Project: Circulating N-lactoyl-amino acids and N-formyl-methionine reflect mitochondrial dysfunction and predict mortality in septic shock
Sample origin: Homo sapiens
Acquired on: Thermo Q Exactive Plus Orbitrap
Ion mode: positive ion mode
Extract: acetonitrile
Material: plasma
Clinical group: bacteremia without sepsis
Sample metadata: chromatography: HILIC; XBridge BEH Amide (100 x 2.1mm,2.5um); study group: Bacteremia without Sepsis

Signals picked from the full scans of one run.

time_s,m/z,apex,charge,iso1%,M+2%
296,98.071,7.4e4,-,-,-
296,170.092,6.0e4,-,-,-
297,279.084,4.4e5,-,-,-
297,316.982,4.3e5,-,-,-
297,185.960,3.5e5,-,-,-
297,350.049,3.3e5,-,-,-
297,117.072,2.7e5,-,-,-
297,463.978,2.6e5,-,-,-
297,239.091,2.1e5,-,-,-
297,475.064,2.1e5,-,-,-
297,588.993,1.8e5,-,-,-
297,180.102,1.7e5,-,-,-
297,124.087,1.7e5,-,-,-
297,220.004,1.4e5,-,-,-
297,105.068,1.3e5,-,-,-
297,332.956,1.1e5,-,-,-
297,211.012,1.0e5,-,-,-
297,479.953,1.0e5,-,-,-
297,244.111,9.7e4,-,-,-
297,295.058,7.8e4,-,-,-
297,113.071,5.6e4,-,-,-
299,205.121,8.2e5,-,-,-
299,206.136,5.8e5,-,-,-
299,145.050,5.0e5,-,-,-
299,137.071,4.0e5,-,-,-
299,208.140,3.4e5,-,-,-
299,139.059,3.3e5,-,-,-
299,100.112,2.3e5,-,-,-
299,210.160,2.0e5,-,-,-
299,321.202,1.5e5,-,-,-
299,242.079,1.3e5,-,-,-
299,143.118,1.0e5,-,-,-
299,254.111,8.3e4,-,-,-
299,245.097,6.7e4,-,-,-
299,375.098,5.8e4,-,-,-
300,168.063,3.6e5,-,-,-
300,212.092,2.6e5,-,-,-
300,202.543,2.5e5,-,-,-
300,205.722,2.3e5,-,-,-
300,230.152,1.7e5,-,-,-
300,184.058,1.4e5,-,-,-
301,246.095,4.7e5,-,-,-
301,95.060,3.9e5,-,-,-
301,252.115,3.6e5,-,-,-
301,204.154,1.2e5,-,-,-
301,176.009,7.5e4,-,-,-
302,162.112,1.1e6,-,-,-
302,184.094,8.3e5,-,-,-
302,160.037,7.8e5,-,-,-
302,84.081,6.8e5,-,-,-
302,167.031,5.7e5,-,-,-
302,166.084,5.1e5,-,-,-
302,359.124,3.3e5,1,22,-
302,197.090,3.1e5,-,-,-
302,430.161,2.7e5,-,-,-
302,131.082,2.6e5,-,-,-
302,410.064,2.2e5,-,-,-
302,359.135,2.1e5,-,-,-
302,286.119,1.9e5,-,-,-
302,189.087,1.6e5,-,-,-
302,388.081,1.6e5,-,-,-
302,188.171,8.1e4,-,-,-
302,572.235,5.6e4,-,-,-
303,284.149,9.5e5,-,-,-
303,233.063,7.7e5,-,-,-
303,231.134,7.4e5,-,-,-
303,175.108,7.1e5,-,-,-
303,204.030,6.7e5,-,-,-
303,195.074,6.2e5,-,-,-
303,212.103,6.1e5,-,-,-
303,199.069,5.9e5,-,-,-
303,115.392,5.2e5,-,-,-
303,116.755,5.1e5,-,-,-
303,203.041,4.8e5,-,-,-
303,157.097,4.4e5,-,-,-
303,208.094,2.6e5,-,-,-
303,408.073,2.4e5,-,-,-
303,180.074,2.2e5,-,-,-
303,98.060,2.0e5,-,-,-
303,71.062,1.7e5,-,-,-
303,217.056,1.5e5,-,-,-
303,200.035,1.4e5,-,-,-
303,227.064,1.3e5,-,-,-
303,501.198,1.3e5,-,-,-
303,392.105,1.2e5,-,-,-
303,71.073,1.1e5,-,-,-
303,263.056,8.1e4,-,-,-
304,395.156,9.5e5,-,-,-
304,221.042,8.8e5,-,-,-
304,372.047,8.7e5,-,-,-
304,158.092,7.5e5,-,-,-
304,176.128,6.7e5,-,-,-
304,145.097,5.0e5,-,-,-
304,227.083,2.9e5,-,-,-
304,174.033,2.3e5,-,-,-
304,150.000,2.3e5,-,-,-
304,541.083,1.7e5,-,-,-
304,103.050,1.7e5,-,-,-
304,350.065,1.6e5,-,-,-
304,219.019,1.4e5,-,-,-
304,402.146,1.4e5,-,-,-
304,605.292,1.4e5,-,-,-
304,224.095,1.3e5,-,-,-
304,304.991,1.2e5,-,-,-
304,288.087,1.2e5,-,-,-
304,219.048,9.0e4,-,-,-
304,82.065,5.2e4,-,-,-
306,383.116,1.1e6,1,17,-
306,174.124,9.9e5,-,-,-
306,178.053,7.5e5,-,-,-
306,183.086,6.8e5,-,-,-
306,221.063,3.3e5,-,-,-
306,174.087,2.9e5,-,-,-
306,230.114,2.3e5,-,-,-
306,354.169,2.3e5,-,-,-
306,418.132,2.1e5,-,-,-
306,220.030,1.7e5,-,-,-
306,388.133,1.4e5,-,-,-
306,111.044,1.4e5,-,-,-
306,98.035,1.2e5,-,-,-
306,224.043,1.0e5,-,-,-
307,239.106,1.2e6,1,11,-
307,118.122,7.5e5,-,-,-
307,114.066,5.0e5,-,-,-
307,509.163,3.6e5,-,-,-
307,165.076,2.9e5,-,-,-
307,607.308,2.7e5,-,-,-
307,504.207,2.4e5,-,-,-
307,169.058,2.2e5,-,-,-
307,116.090,1.6e5,-,-,-
307,136.043,1.5e5,-,-,-
307,648.334,1.3e5,-,-,-
307,220.118,9.6e4,-,-,-
307,98.071,7.8e4,-,-,-
307,483.147,7.7e4,-,-,-
307,217.118,6.8e4,-,-,-
308,218.114,6.2e5,-,-,-
308,290.136,5.6e5,-,-,-
308,150.077,4.4e5,-,-,-
308,403.142,4.1e5,-,-,-
308,201.087,4.1e5,-,-,-
308,161.129,3.4e5,-,-,-
308,333.177,2.0e5,-,-,-
308,385.233,2.0e5,-,-,-
308,123.044,1.8e5,-,-,-
308,178.086,1.2e5,-,-,-
308,126.055,1.2e5,-,-,-
308,283.116,9.4e4,-,-,-
308,145.065,9.0e4,-,-,-
308,204.639,7.3e4,-,-,-
308,186.076,7.1e4,-,-,-
308,76.039,6.8e4,-,-,-
308,95.049,6.4e4,-,-,-
309,147.047,1.2e6,-,-,-
309,164.074,9.9e5,-,-,-
309,397.122,8.9e5,-,-,-
309,197.053,6.3e5,-,-,-
309,209.063,6.1e5,-,-,-
309,165.055,4.4e5,-,-,-
309,272.076,3.9e5,-,-,-
309,247.060,1.3e5,-,-,-
309,386.146,1.3e5,-,-,-
309,96.044,1.2e5,-,-,-
309,184.047,9.4e4,-,-,-
309,178.071,9.1e4,-,-,-
309,179.043,9.0e4,-,-,-
309,83.049,8.7e4,-,-,-
309,202.102,8.3e4,-,-,-
309,187.079,8.0e4,-,-,-
309,192.087,7.8e4,-,-,-
309,302.072,7.4e4,-,-,-
309,207.434,6.0e4,-,-,-
309,246.153,5.6e4,-,-,-
309,203.022,5.5e4,-,-,-
310,89.042,8.7e5,-,-,-
310,145.050,7.9e5,-,-,-
310,151.070,7.3e5,-,-,-
310,161.092,6.6e5,-,-,-
310,136.076,5.9e5,-,-,-
310,391.102,5.4e5,-,-,-
310,150.058,5.3e5,-,-,-
310,156.077,4.9e5,-,-,-
310,163.060,4.1e5,-,-,-
310,127.039,4.1e5,-,-,-
310,102.045,3.9e5,-,-,-
310,328.139,3.5e5,-,-,-
310,175.071,3.0e5,-,-,-
310,133.059,2.9e5,-,-,-
310,246.145,2.9e5,-,-,-
310,169.080,2.8e5,-,-,-
310,123.055,2.7e5,-,-,-
310,203.114,2.6e5,-,-,-
310,155.081,2.6e5,-,-,-
310,203.066,2.4e5,-,-,-
310,396.126,2.3e5,-,-,-
310,158.045,2.3e5,-,-,-
310,84.044,2.3e5,-,-,-
310,365.105,2.0e5,-,-,-
310,109.029,1.9e5,-,-,-
310,371.125,1.9e5,-,-,-
